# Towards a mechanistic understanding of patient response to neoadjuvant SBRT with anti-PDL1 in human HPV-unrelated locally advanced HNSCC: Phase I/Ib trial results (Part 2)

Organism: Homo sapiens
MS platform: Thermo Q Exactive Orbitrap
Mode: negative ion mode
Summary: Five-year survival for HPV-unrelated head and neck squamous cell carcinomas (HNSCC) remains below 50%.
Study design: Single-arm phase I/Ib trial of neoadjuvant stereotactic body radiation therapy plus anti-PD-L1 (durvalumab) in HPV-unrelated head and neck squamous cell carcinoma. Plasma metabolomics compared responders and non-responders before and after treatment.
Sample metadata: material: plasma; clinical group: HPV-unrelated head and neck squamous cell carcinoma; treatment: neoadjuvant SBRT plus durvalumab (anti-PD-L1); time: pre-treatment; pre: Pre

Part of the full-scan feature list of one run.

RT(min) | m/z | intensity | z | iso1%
1.75 | 215.009 | 3.1e4 | - | -
1.76 | 402.213 | 1.8e5 | - | -
1.76 | 199.006 | 4.6e4 | - | -
1.76 | 283.957 | 3.1e4 | - | -
1.77 | 448.009 | 1.5e5 | - | -
1.77 | 259.155 | 1.3e5 | - | -
1.77 | 245.049 | 1.1e5 | - | -
1.77 | 223.097 | 9.3e4 | - | -
1.77 | 177.967 | 5.7e4 | - | -
1.77 | 160.938 | 5.2e4 | - | -
1.77 | 149.936 | 5.2e4 | - | -
1.77 | 328.162 | 4.8e4 | - | -
1.77 | 399.164 | 4.8e4 | - | -
1.77 | 221.957 | 4.7e4 | - | -
1.77 | 220.960 | 4.6e4 | - | -
1.77 | 497.334 | 4.4e4 | - | -
1.77 | 146.922 | 4.2e4 | - | -
1.77 | 192.928 | 3.7e4 | - | -
1.77 | 941.036 | 3.7e4 | - | -
1.77 | 199.090 | 3.5e4 | - | -
1.77 | 148.039 | 3.4e4 | - | -
1.77 | 207.941 | 3.4e4 | - | -
1.77 | 195.138 | 3.3e4 | - | -
1.77 | 155.107 | 2.8e4 | - | -
1.77 | 162.933 | 2.5e4 | - | -
1.77 | 90.932 | 2.3e4 | - | -
1.77 | 176.949 | 2.0e4 | - | -
1.77 | 148.949 | 1.3e4 | - | -
1.77 | 147.920 | 1.2e4 | - | -
1.78 | 526.350 | 1.8e5 | - | -
1.78 | 231.123 | 1.2e5 | - | -
1.78 | 172.993 | 1.0e5 | - | -
1.78 | 234.975 | 9.3e4 | - | -
1.78 | 235.973 | 8.7e4 | - | -
1.78 | 271.155 | 6.3e4 | - | -
1.78 | 627.375 | 4.6e4 | - | -
1.78 | 269.140 | 4.2e4 | - | -
1.78 | 236.971 | 3.8e4 | - | -
1.78 | 239.128 | 3.4e4 | - | -
1.78 | 231.160 | 3.3e4 | - | -
1.78 | 207.065 | 2.7e4 | - | -
1.78 | 513.271 | 2.6e4 | - | -
1.78 | 241.057 | 2.5e4 | - | -
1.78 | 217.017 | 2.3e4 | - | -
1.78 | 313.166 | 1.9e4 | - | -
1.78 | 208.939 | 1.9e4 | - | -
1.78 | 222.955 | 1.6e4 | - | -
1.78 | 194.924 | 1.3e4 | - | -
1.78 | 443.156 | 9.8e4 | - | -
1.78 | 246.950 | 9.7e4 | - | -
1.78 | 448.307 | 9.7e4 | - | -
1.78 | 295.957 | 8.4e4 | - | -
1.78 | 567.317 | 4.8e4 | - | -
1.78 | 195.065 | 4.5e4 | - | -
1.78 | 464.301 | 4.3e4 | - | -
1.78 | 313.120 | 4.2e4 | - | -
1.78 | 321.147 | 3.4e4 | - | -
1.78 | 237.077 | 2.5e4 | - | -
1.78 | 151.075 | 2.3e4 | - | -
1.78 | 499.291 | 1.9e4 | - | -
1.78 | 133.065 | 1.7e4 | - | -
1.78 | 127.112 | 1.6e4 | - | -
1.78 | 341.160 | 1.2e4 | - | -
1.79 | 201.113 | 1.6e5 | - | -
1.79 | 141.091 | 9.9e4 | - | -
1.79 | 183.102 | 9.5e4 | - | -
1.79 | 352.086 | 6.0e4 | - | -
1.79 | 253.108 | 5.6e4 | - | -
1.79 | 179.070 | 5.0e4 | - | -
1.79 | 175.079 | 4.5e4 | - | -
1.79 | 181.123 | 3.9e4 | - | -
1.79 | 193.926 | 3.7e4 | - | -
1.79 | 301.103 | 2.9e4 | - | -
1.79 | 139.075 | 2.5e4 | - | -
1.79 | 99.044 | 2.4e4 | - | -
1.79 | 169.122 | 2.2e4 | - | -
1.79 | 93.000 | 2.1e4 | - | -
1.79 | 399.187 | 2.0e4 | - | -
1.79 | 281.140 | 2.0e4 | - | -
1.79 | 127.014 | 1.5e4 | - | -
1.80 | 363.060 | 7.0e4 | - | -
1.80 | 377.021 | 5.1e4 | - | -
1.80 | 301.041 | 4.6e4 | - | -
1.80 | 353.031 | 3.8e4 | - | -
1.80 | 283.155 | 3.8e4 | - | -
1.80 | 342.000 | 3.5e4 | - | -
1.80 | 273.171 | 3.3e4 | - | -
1.80 | 341.003 | 2.9e4 | - | -
1.80 | 197.020 | 2.3e4 | - | -
1.80 | 377.076 | 2.3e4 | - | -
1.80 | 223.100 | 2.2e4 | - | -
1.80 | 307.053 | 1.8e4 | - | -
1.80 | 226.144 | 1.7e4 | - | -
1.80 | 311.150 | 1.7e4 | - | -
1.80 | 222.066 | 1.6e4 | - | -
1.80 | 135.970 | 1.6e4 | - | -
1.80 | 342.998 | 1.4e4 | - | -
1.80 | 180.972 | 1.4e4 | - | -
1.80 | 343.212 | 1.3e4 | - | -
1.80 | 94.970 | 1.2e4 | - | -
1.80 | 159.938 | 1.2e4 | - | -
1.80 | 100.022 | 1.1e4 | - | -
1.80 | 225.113 | 1.3e5 | - | -
1.80 | 300.043 | 7.2e4 | - | -
1.80 | 287.150 | 2.9e4 | - | -
1.80 | 355.028 | 1.6e4 | - | -
1.81 | 221.067 | 1.7e5 | - | -
1.81 | 345.050 | 1.2e5 | 1 | 13
1.81 | 255.233 | 8.6e4 | - | -
1.81 | 267.072 | 6.0e4 | - | -
1.81 | 564.330 | 5.6e4 | 1 | 32
1.81 | 443.141 | 5.3e4 | 1 | 31
1.81 | 211.097 | 4.7e4 | - | -
1.81 | 160.934 | 4.4e4 | - | -
1.81 | 276.054 | 3.4e4 | - | -
1.81 | 165.091 | 3.3e4 | - | -
1.81 | 144.922 | 3.1e4 | - | -
1.81 | 297.065 | 2.6e4 | - | -
1.81 | 265.093 | 2.4e4 | - | -
1.81 | 302.073 | 2.4e4 | - | -
1.81 | 329.109 | 2.4e4 | - | -
1.81 | 236.979 | 2.3e4 | - | -
1.81 | 343.140 | 2.3e4 | - | -
1.81 | 297.134 | 2.2e4 | - | -
1.81 | 92.926 | 2.2e4 | - | -
1.81 | 209.085 | 2.1e4 | - | -
1.81 | 249.112 | 2.1e4 | - | -
1.81 | 590.346 | 2.1e4 | - | -
1.81 | 339.003 | 2.0e4 | - | -
1.81 | 281.088 | 1.8e4 | - | -
1.81 | 196.842 | 1.6e4 | - | -
1.81 | 99.924 | 1.6e4 | - | -
1.81 | 115.002 | 1.6e4 | - | -
1.81 | 94.924 | 1.4e4 | - | -
1.81 | 611.379 | 1.4e4 | - | -
1.81 | 305.033 | 1.4e4 | - | -
1.81 | 167.107 | 1.3e4 | - | -
1.81 | 279.048 | 1.3e4 | - | -
1.81 | 160.910 | 1.3e4 | - | -
1.81 | 278.051 | 1.1e4 | - | -
1.81 | 153.055 | 1.1e4 | - | -
1.81 | 155.864 | 1.0e4 | - | -
1.82 | 220.941 | 8.5e4 | - | -
1.82 | 136.890 | 8.4e4 | - | -
1.82 | 222.938 | 6.3e4 | - | -
1.82 | 237.113 | 5.1e4 | - | -
1.82 | 135.044 | 4.7e4 | - | -
1.82 | 168.102 | 4.1e4 | - | -
1.82 | 135.893 | 3.3e4 | - | -
1.82 | 197.118 | 2.8e4 | - | -
1.82 | 295.155 | 2.2e4 | - | -
1.82 | 76.968 | 2.1e4 | - | -
1.82 | 155.081 | 1.7e4 | - | -
1.82 | 208.104 | 1.5e4 | - | -
1.82 | 152.967 | 1.5e4 | - | -
1.82 | 302.197 | 1.3e4 | - | -
1.82 | 158.911 | 1.3e4 | - | -
1.83 | 246.905 | 1.5e5 | - | -
1.83 | 244.908 | 1.4e5 | - | -
1.83 | 199.133 | 8.2e4 | - | -
1.83 | 162.019 | 2.2e4 | - | -
1.83 | 92.032 | 1.2e4 | - | -
1.83 | 84.020 | 8.8e3 | - | -
1.83 | 124.039 | 8.4e3 | - | -
1.83 | 73.039 | 8.3e3 | - | -
1.83 | 266.889 | 8.6e4 | - | -
1.83 | 264.891 | 6.8e4 | - | -
1.83 | 318.980 | 6.6e4 | - | -
1.83 | 362.970 | 6.4e4 | - | -
1.83 | 578.346 | 3.0e4 | 1 | 29
1.83 | 249.153 | 2.3e4 | - | -
1.83 | 378.241 | 1.6e4 | - | -
1.83 | 604.362 | 1.3e4 | - | -
1.84 | 195.102 | 5.9e4 | - | -
1.84 | 287.186 | 2.0e4 | - | -
1.84 | 132.899 | 1.8e4 | - | -
1.84 | 256.059 | 1.8e4 | - | -
1.84 | 556.351 | 1.1e4 | - | -
1.84 | 128.070 | 8.0e3 | - | -
1.85 | 187.133 | 1.4e5 | 1 | 10
1.85 | 149.060 | 7.1e4 | - | -
1.85 | 272.187 | 3.7e4 | - | -
1.85 | 286.202 | 2.9e4 | - | -
1.85 | 136.015 | 1.6e4 | - | -
1.85 | 608.318 | 9.8e3 | - | -
1.86 | 290.197 | 1.0e5 | - | -
1.86 | 251.129 | 7.7e4 | - | -
1.86 | 304.213 | 6.2e4 | - | -
1.86 | 519.223 | 6.1e4 | - | -
1.87 | 225.062 | 6.6e4 | - | -
1.87 | 359.065 | 5.8e4 | - | -
1.87 | 211.046 | 3.7e4 | - | -
1.87 | 530.302 | 3.1e4 | - | -
1.87 | 508.338 | 2.0e4 | - | -
1.87 | 463.306 | 1.6e4 | - | -
1.87 | 313.114 | 1.5e4 | - | -
1.87 | 134.023 | 1.5e4 | - | -
1.87 | 164.071 | 1.4e4 | - | -
1.87 | 455.247 | 1.4e4 | - | -
1.87 | 288.182 | 1.0e4 | - | -
1.87 | 349.203 | 1.0e4 | - | -
1.87 | 251.113 | 1.0e4 | - | -
1.87 | 197.154 | 8.9e3 | - | -
1.87 | 259.191 | 8.5e3 | - | -
1.87 | 380.257 | 7.3e3 | - | -
1.87 | 640.291 | 6.8e3 | - | -
1.88 | 237.098 | 1.0e5 | - | -
1.88 | 283.104 | 7.9e4 | - | -
1.88 | 161.099 | 7.2e4 | - | -
1.88 | 558.333 | 5.0e4 | 1 | 30
1.88 | 135.944 | 4.8e4 | - | -
1.88 | 253.144 | 4.2e4 | - | -
1.88 | 297.119 | 3.8e4 | - | -
1.88 | 169.122 | 3.6e4 | - | -
1.88 | 197.807 | 3.0e4 | - | -
1.88 | 211.133 | 2.5e4 | - | -
1.88 | 193.086 | 2.5e4 | - | -
1.88 | 195.810 | 2.4e4 | - | -
1.88 | 153.867 | 2.0e4 | - | -
1.88 | 636.349 | 1.8e4 | - | -
1.88 | 297.170 | 1.6e4 | - | -
1.88 | 199.804 | 1.5e4 | - | -
1.88 | 189.094 | 9.6e3 | - | -
1.88 | 279.160 | 8.6e3 | - | -
1.88 | 118.931 | 7.5e3 | - | -
1.89 | 243.009 | 1.7e5 | - | -
1.89 | 507.223 | 1.0e5 | - | -
1.89 | 163.075 | 8.8e4 | - | -
1.89 | 310.163 | 7.4e4 | - | -
1.89 | 278.153 | 6.7e4 | - | -
1.89 | 449.254 | 6.1e4 | - | -
1.89 | 254.176 | 4.7e4 | - | -
1.89 | 222.120 | 4.5e4 | - | -
1.89 | 223.028 | 3.7e4 | - | -
1.89 | 227.165 | 2.7e4 | - | -
1.89 | 225.149 | 2.3e4 | - | -
1.89 | 137.939 | 2.0e4 | - | -
1.89 | 80.024 | 1.1e4 | - | -
1.89 | 273.075 | 1.1e4 | - | -
1.89 | 203.128 | 1.0e4 | - | -
1.89 | 281.248 | 9.2e3 | - | -
1.89 | 171.019 | 8.9e3 | - | -
1.89 | 855.659 | 8.0e3 | - | -
1.89 | 180.077 | 8.0e3 | - | -
1.89 | 261.015 | 1.1e5 | - | -
1.89 | 222.077 | 7.1e4 | - | -
1.89 | 325.166 | 3.3e4 | - | -
1.89 | 329.233 | 2.4e4 | - | -
1.89 | 182.118 | 9.2e3 | - | -
1.90 | 566.346 | 5.6e4 | 1 | 26
1.91 | 201.149 | 6.9e4 | - | -
1.91 | 151.039 | 5.7e4 | - | -
1.91 | 580.362 | 3.6e4 | 1 | 29
1.91 | 263.129 | 2.5e4 | - | -
1.91 | 392.976 | 9.5e3 | - | -
1.92 | 240.160 | 1.3e5 | 1 | 15
1.92 | 307.158 | 8.7e4 | - | -
1.92 | 138.018 | 8.6e4 | - | -
1.92 | 804.575 | 7.0e4 | 1 | 44
1.92 | 229.996 | 6.3e4 | - | -
1.92 | 315.181 | 3.6e4 | - | -
1.92 | 299.186 | 1.9e4 | - | -
1.92 | 309.153 | 1.8e4 | - | -
1.92 | 789.613 | 1.0e4 | - | -
1.92 | 482.256 | 9.1e3 | - | -
1.92 | 871.690 | 8.4e3 | - | -
1.92 | 829.643 | 7.7e3 | - | -
1.92 | 267.109 | 6.9e3 | - | -
1.92 | 853.580 | 6.4e3 | - | -
1.93 | 595.289 | 9.8e4 | - | -
1.93 | 150.001 | 8.3e4 | - | -
1.93 | 219.105 | 7.8e4 | - | -
1.93 | 235.082 | 6.3e4 | - | -
1.93 | 828.576 | 5.2e4 | 1 | 43
1.93 | 211.133 | 4.7e4 | - | -
1.93 | 830.591 | 4.0e4 | 1 | 56
1.93 | 556.325 | 2.0e4 | - | -
1.93 | 241.180 | 1.9e4 | - | -
1.93 | 792.531 | 1.7e4 | - | -
1.93 | 168.029 | 1.5e4 | - | -
1.93 | 800.545 | 1.5e4 | - | -
1.93 | 857.674 | 1.4e4 | 1 | 41
1.93 | 327.218 | 1.2e4 | - | -
1.93 | 866.590 | 9.2e3 | - | -
1.93 | 311.117 | 9.2e3 | - | -
1.93 | 585.352 | 8.9e3 | - | -
1.93 | 869.610 | 8.4e3 | - | -
1.93 | 313.202 | 7.8e3 | - | -
1.93 | 773.581 | 7.0e3 | - | -
1.94 | 333.207 | 6.8e4 | - | -
1.94 | 275.169 | 2.8e4 | - | -
1.94 | 737.538 | 1.1e4 | - | -
1.94 | 802.561 | 1.3e5 | 1 | 49
1.94 | 816.576 | 1.0e5 | 1 | 54
1.94 | 747.566 | 9.0e4 | 1 | 45
1.94 | 453.271 | 6.6e4 | 1 | 27
1.94 | 256.192 | 6.2e4 | - | -
1.94 | 283.264 | 5.8e4 | - | -
1.94 | 818.590 | 5.4e4 | 1 | 42
1.94 | 826.560 | 4.5e4 | 1 | 59
1.94 | 840.576 | 3.9e4 | 1 | 55
1.94 | 842.591 | 3.2e4 | 1 | 57
1.94 | 844.606 | 3.1e4 | 1 | 48
1.94 | 295.086 | 2.9e4 | - | -
1.94 | 429.180 | 2.4e4 | - | -
1.94 | 268.192 | 2.2e4 | - | -
1.94 | 468.289 | 1.7e4 | - | -
1.94 | 419.151 | 1.4e4 | - | -
1.94 | 391.306 | 1.3e4 | - | -
1.94 | 745.550 | 1.3e4 | - | -
1.94 | 775.597 | 1.3e4 | - | -
1.94 | 377.290 | 1.0e4 | - | -
1.94 | 759.565 | 9.8e3 | - | -
1.94 | 125.096 | 9.7e3 | - | -
1.94 | 137.071 | 7.9e3 | - | -
1.94 | 850.561 | 6.1e3 | - | -
1.95 | 255.160 | 1.3e5 | 1 | 12
1.95 | 365.164 | 9.7e4 | 1 | 21
1.95 | 761.581 | 8.4e4 | 1 | 39
1.95 | 283.191 | 7.3e4 | - | -
1.95 | 152.034 | 4.8e4 | - | -
1.95 | 357.123 | 3.4e4 | - | -
1.95 | 269.176 | 3.4e4 | - | -
1.95 | 272.187 | 3.0e4 | - | -
1.95 | 221.103 | 2.5e4 | - | -
1.95 | 411.169 | 2.4e4 | - | -
1.95 | 183.010 | 2.0e4 | - | -
1.95 | 371.138 | 1.8e4 | - | -
1.95 | 407.265 | 1.7e4 | - | -
1.95 | 868.606 | 1.6e4 | - | -
1.95 | 391.316 | 1.6e4 | - | -
1.95 | 287.223 | 1.3e4 | - | -
1.95 | 852.575 | 1.3e4 | - | -
1.95 | 377.301 | 1.3e4 | - | -
1.95 | 389.274 | 1.2e4 | - | -
1.95 | 443.195 | 1.2e4 | - | -
1.95 | 814.560 | 1.0e4 | - | -
1.95 | 403.288 | 1.0e4 | - | -
1.95 | 176.082 | 8.7e3 | - | -
1.95 | 139.061 | 8.2e3 | - | -
1.95 | 329.288 | 8.1e3 | - | -
1.95 | 446.170 | 6.5e3 | - | -
1.96 | 305.215 | 8.6e4 | - | -
1.96 | 457.236 | 1.9e4 | - | -
1.97 | 530.302 | 1.2e5 | 1 | 30
1.97 | 215.165 | 1.0e5 | - | -
1.97 | 480.309 | 7.3e4 | 1 | 24
1.97 | 557.320 | 3.4e4 | - | -
1.97 | 433.236 | 3.2e4 | - | -
1.97 | 158.060 | 2.6e4 | - | -
1.97 | 612.261 | 1.3e4 | - | -
1.97 | 622.334 | 8.5e3 | - | -
1.98 | 199.133 | 1.1e5 | 1 | 12
1.98 | 323.190 | 1.0e5 | - | -
1.98 | 121.101 | 1.8e4 | - | -
1.98 | 112.986 | 1.4e4 | - | -
1.98 | 367.215 | 3.7e4 | - | -
1.98 | 383.175 | 8.1e3 | - | -
1.99 | 270.208 | 7.9e4 | - | -
1.99 | 599.320 | 6.5e4 | - | -
1.99 | 307.195 | 5.9e4 | - | -
1.99 | 201.149 | 5.2e4 | - | -
1.99 | 411.242 | 2.3e4 | - | -
1.99 | 285.207 | 1.6e4 | - | -
1.99 | 455.268 | 1.2e4 | - | -
1.99 | 237.149 | 1.1e4 | - | -
2.00 | 257.176 | 1.2e5 | 1 | 15
2.00 | 213.149 | 1.2e5 | 1 | 13
2.00 | 177.091 | 3.7e4 | - | -
2.00 | 854.591 | 2.1e4 | - | -
2.00 | 366.221 | 2.1e4 | - | -
2.00 | 268.192 | 1.8e4 | - | -
2.00 | 306.200 | 1.4e4 | - | -
2.00 | 341.174 | 1.0e4 | - | -
2.00 | 367.262 | 5.5e3 | - | -
2.00 | 788.545 | 4.9e3 | - | -
2.00 | 821.564 | 3.9e3 | - | -
2.01 | 566.346 | 1.4e5 | 1 | 29
2.01 | 580.362 | 1.4e5 | 1 | 30
2.01 | 294.179 | 5.5e4 | - | -
2.01 | 556.318 | 1.5e4 | - | -
2.02 | 391.286 | 2.3e4 | - | -
2.02 | 343.213 | 6.5e3 | - | -
2.03 | 229.180 | 3.0e4 | - | -
2.03 | 203.093 | 1.2e4 | - | -
2.03 | 255.100 | 7.8e3 | - | -
2.03 | 820.558 | 5.0e3 | - | -
2.04 | 167.107 | 3.8e4 | - | -
2.04 | 519.390 | 2.0e4 | - | -
2.04 | 128.011 | 1.6e4 | - | -
2.04 | 443.242 | 1.1e4 | - | -
2.04 | 112.050 | 1.0e4 | - | -
2.04 | 855.595 | 1.0e4 | - | -
2.04 | 449.294 | 6.6e3 | - | -
2.04 | 131.060 | 5.9e3 | - | -
2.04 | 215.104 | 5.7e3 | - | -
2.05 | 223.028 | 8.3e4 | - | -
2.05 | 405.267 | 1.6e4 | - | -
2.05 | 129.032 | 1.2e4 | - | -
2.05 | 214.109 | 8.8e3 | - | -
